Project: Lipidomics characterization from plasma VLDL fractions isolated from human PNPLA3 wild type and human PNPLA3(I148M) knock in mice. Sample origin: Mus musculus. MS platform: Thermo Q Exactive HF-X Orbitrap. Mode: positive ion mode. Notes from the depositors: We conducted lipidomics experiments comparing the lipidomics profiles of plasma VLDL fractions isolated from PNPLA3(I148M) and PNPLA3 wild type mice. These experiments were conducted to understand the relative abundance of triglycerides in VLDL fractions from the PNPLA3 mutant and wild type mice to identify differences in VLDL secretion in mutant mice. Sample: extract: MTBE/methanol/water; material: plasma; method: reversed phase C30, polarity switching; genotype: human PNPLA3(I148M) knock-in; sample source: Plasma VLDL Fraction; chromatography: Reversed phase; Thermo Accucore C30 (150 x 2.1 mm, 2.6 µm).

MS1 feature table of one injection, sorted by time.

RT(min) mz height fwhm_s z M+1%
21.15 212.1587 2.5e5 77 - -
21.15 270.1424 2.4e5 46 - -
21.15 208.6844 2.2e5 4 - -
21.15 309.2033 2.1e5 6 - -
21.16 927.8696 3.7e5 3 - -
21.16 569.5410 3.3e5 3 - -
21.16 745.7551 3.0e5 28 - -
21.16 243.1566 2.7e5 89 - -
21.16 686.6569 2.6e5 17 - -
21.16 313.1619 2.6e5 71 - -
21.18 689.6928 3.5e5 62 - -
21.18 283.2128 3.1e5 16 - -
21.18 453.3251 2.7e5 9 - -
21.19 618.6383 2.4e5 49 - -
21.21 225.1958 3.4e5 6 - -
21.21 240.1706 2.5e5 45 - -
21.21 681.4843 2.3e5 31 - -
21.21 438.2272 2.0e5 6 - -
21.21 225.4536 1.8e5 7 - -
21.21 240.1083 1.7e5 12 - -
21.22 205.0748 1.8e5 21 - -
21.23 577.5173 3.3e5 5 - -
21.23 213.0867 3.1e5 48 - -
21.23 269.1605 2.6e5 26 - -
21.23 661.6618 2.6e5 13 - -
21.23 1031.8979 2.6e5 4 - -
21.23 248.1242 2.2e5 59 - -
21.23 669.6283 2.0e5 5 - -
21.23 248.1868 1.7e5 23 - -
21.23 703.6899 1.6e5 8 - -
21.23 335.2186 1.2e5 6 - -
21.25 942.8293 3.8e5 4 1 51
21.25 601.5196 3.6e5 5 - -
21.25 575.5038 3.3e5 5 - -
21.25 917.8293 3.3e5 5 - -
21.25 930.8148 3.1e5 5 - -
21.25 218.9490 2.9e5 4 - -
21.25 619.5964 2.5e5 69 - -
21.25 227.0703 2.4e5 29 - -
21.25 725.6885 2.2e5 7 - -
21.25 369.2978 2.1e5 87 - -
21.25 408.3322 1.9e5 6 - -
21.26 995.7980 3.8e5 4 - -
21.26 993.7845 2.7e5 5 - -
21.26 338.2174 1.9e5 24 - -
21.26 213.1710 1.7e5 22 - -
21.26 773.7864 1.6e5 29 - -
21.26 341.1932 1.3e5 5 - -
21.28 719.6502 2.2e5 31 - -
21.28 584.4736 1.9e5 11 - -
21.28 365.1923 1.6e5 27 - -
21.28 668.6178 1.6e5 9 - -
21.28 765.7193 1.6e5 9 - -
21.28 286.2375 1.5e5 7 - -
21.29 931.7720 2.5e5 5 - -
21.29 561.5724 1.9e5 23 - -
21.29 496.3846 1.8e5 12 - -
21.29 284.2948 1.7e5 16 - -
21.29 1071.9401 1.4e5 18 - -
21.31 332.1489 2.4e5 76 - -
21.31 787.6847 2.2e5 13 - -
21.31 542.4267 2.1e5 71 - -
21.31 221.1013 1.8e5 44 - -
21.31 265.1269 1.7e5 14 - -
21.31 212.1394 1.6e5 7 - -
21.31 301.1262 1.6e5 25 - -
21.31 730.6598 1.5e5 11 - -
21.31 522.5083 1.3e5 8 - -
21.32 452.3582 2.5e5 20 - -
21.32 372.2801 1.9e5 24 - -
21.32 222.1348 1.6e5 7 - -
21.32 261.1961 1.4e5 6 - -
21.34 341.1571 2.0e5 13 - -
21.34 466.3762 1.5e5 8 - -
21.35 385.3466 3.2e5 5 - -
21.35 367.3358 3.1e5 5 - -
21.35 728.6183 2.9e5 4 - -
21.35 293.1721 1.2e5 11 - -
21.37 571.4615 2.2e5 23 - -
21.37 722.6565 1.7e5 5 - -
21.37 794.7003 1.7e5 4 - -
21.40 262.0503 2.5e5 40 - -
21.40 373.1834 1.6e5 21 - -
21.40 281.1599 1.5e5 11 - -
21.40 702.5363 1.5e5 5 - -
21.40 252.1810 1.4e5 7 - -
21.40 731.7214 1.2e5 6 - -
21.41 266.1964 2.1e5 87 - -
21.41 229.1048 1.4e5 15 - -
21.43 204.1595 2.0e5 21 - -
21.43 600.4688 1.8e5 24 - -
21.43 356.2854 1.7e5 10 - -
21.43 425.2873 1.6e5 9 - -
21.43 323.1824 1.4e5 13 - -
21.43 310.1123 1.4e5 10 - -
21.44 837.7746 2.4e5 11 - -
21.44 705.5906 2.1e5 88 - -
21.44 313.9962 2.0e5 77 - -
21.44 744.6749 1.8e5 16 - -
21.44 453.3255 1.7e5 15 - -
21.44 378.3211 1.6e5 11 - -
21.44 341.1935 1.5e5 26 - -
21.44 277.2021 1.3e5 7 - -
21.44 269.2107 1.2e5 6 - -
21.46 365.1359 2.6e5 88 - -
21.46 686.4399 2.0e5 20 - -
21.46 207.1493 1.3e5 15 - -
21.46 392.2881 1.2e5 7 - -
21.47 799.6507 2.0e5 5 - -
21.47 311.1827 1.8e5 49 - -
21.47 230.1751 1.5e5 14 - -
21.47 419.3149 1.5e5 10 - -
21.47 297.1671 1.4e5 16 - -
21.47 286.1342 1.1e5 9 - -
21.49 810.7543 2.4e5 14 - -
21.49 226.1298 1.8e5 24 - -
21.49 339.1775 1.7e5 20 - -
21.49 360.3238 1.7e5 6 - -
21.49 245.1360 1.5e5 9 - -
21.50 283.2244 2.9e5 86 - -
21.50 227.1867 2.4e5 54 - -
21.50 311.2558 1.9e5 19 - -
21.50 321.2645 1.5e5 11 - -
21.50 524.3676 1.4e5 13 - -
21.52 685.4363 3.5e5 88 - -
21.52 211.1441 1.3e5 6 - -
21.52 273.1312 1.1e5 9 - -
21.53 942.8500 2.6e5 7 - -
21.53 232.1545 2.1e5 22 - -
21.53 953.8356 1.6e5 13 - -
21.53 518.2600 1.3e5 14 - -
21.53 329.1571 1.2e5 8 - -
21.53 364.3055 1.2e5 6 - -
21.55 728.6196 1.9e5 4 - -
21.55 286.2377 1.6e5 31 - -
21.55 279.1438 1.6e5 24 - -
21.56 210.0850 1.7e5 29 - -
21.56 794.7006 1.6e5 3 - -
21.56 668.6177 1.5e5 7 - -
21.56 261.1962 1.4e5 6 - -
21.58 301.1622 2.0e5 31 - -
21.58 414.2698 1.6e5 12 - -
21.58 722.6569 1.5e5 3 - -
21.58 407.3347 1.5e5 15 - -
21.59 331.2092 1.8e5 42 - -
21.59 263.1867 1.6e5 8 - -
21.61 943.8503 2.6e5 7 - -
21.61 409.1983 2.4e5 84 - -
21.61 265.2023 2.2e5 78 - -
21.61 224.9475 2.0e5 8 - -
21.61 244.1405 2.0e5 28 - -
21.61 214.1802 1.9e5 32 - -
21.61 325.1984 1.7e5 21 - -
21.61 327.1777 1.7e5 39 - -
21.61 329.0049 1.5e5 14 - -
21.61 220.1057 1.5e5 12 - -
21.61 277.2020 1.5e5 16 - -
21.61 343.2461 1.3e5 4 - -
21.62 219.1955 3.0e5 5 - -
21.62 603.5354 2.9e5 6 - -
21.62 997.8133 2.4e5 4 - -
21.62 219.2023 2.4e5 4 - -
21.62 325.1617 2.2e5 90 - -
21.62 219.4464 2.0e5 4 - -
21.62 311.1446 1.8e5 43 - -
21.62 291.2539 1.7e5 16 - -
21.62 216.1458 1.3e5 10 - -
21.62 685.6594 1.2e5 9 - -
21.62 409.3718 1.2e5 11 - -
21.62 242.1249 1.2e5 6 - -
21.62 309.1534 1.2e5 6 - -
21.64 897.7323 3.3e5 5 1 70
21.64 385.2926 2.0e5 27 - -
21.64 801.8180 1.4e5 15 - -
21.65 255.1450 1.9e5 70 - -
21.65 690.6964 1.8e5 30 - -
21.66 999.8708 2.6e5 3 - -
21.66 933.7878 2.3e5 5 - -
21.66 329.1572 1.7e5 16 - -
21.66 1071.9396 1.7e5 8 - -
21.66 339.2138 1.4e5 16 - -
21.66 577.5685 1.3e5 25 - -
21.68 453.3981 2.0e5 20 - -
21.68 268.1398 1.5e5 12 - -
21.68 215.1390 1.3e5 8 - -
21.70 295.2492 1.9e5 56 - -
21.70 414.2699 1.6e5 6 - -
21.70 241.0696 1.6e5 11 - -
21.70 677.6622 1.3e5 5 - -
21.71 356.2854 1.8e5 45 - -
21.71 381.3404 1.4e5 17 - -
21.73 469.3934 1.9e5 79 - -
21.73 701.5829 1.3e5 9 - -
21.73 228.1456 1.2e5 12 - -
21.74 675.6586 3.1e5 53 - -
21.74 954.8491 2.8e5 6 1 67
21.74 211.0966 1.7e5 8 - -
21.74 266.2227 1.4e5 4 - -
21.75 221.1758 2.3e5 42 - -
21.75 744.6754 2.1e5 50 - -
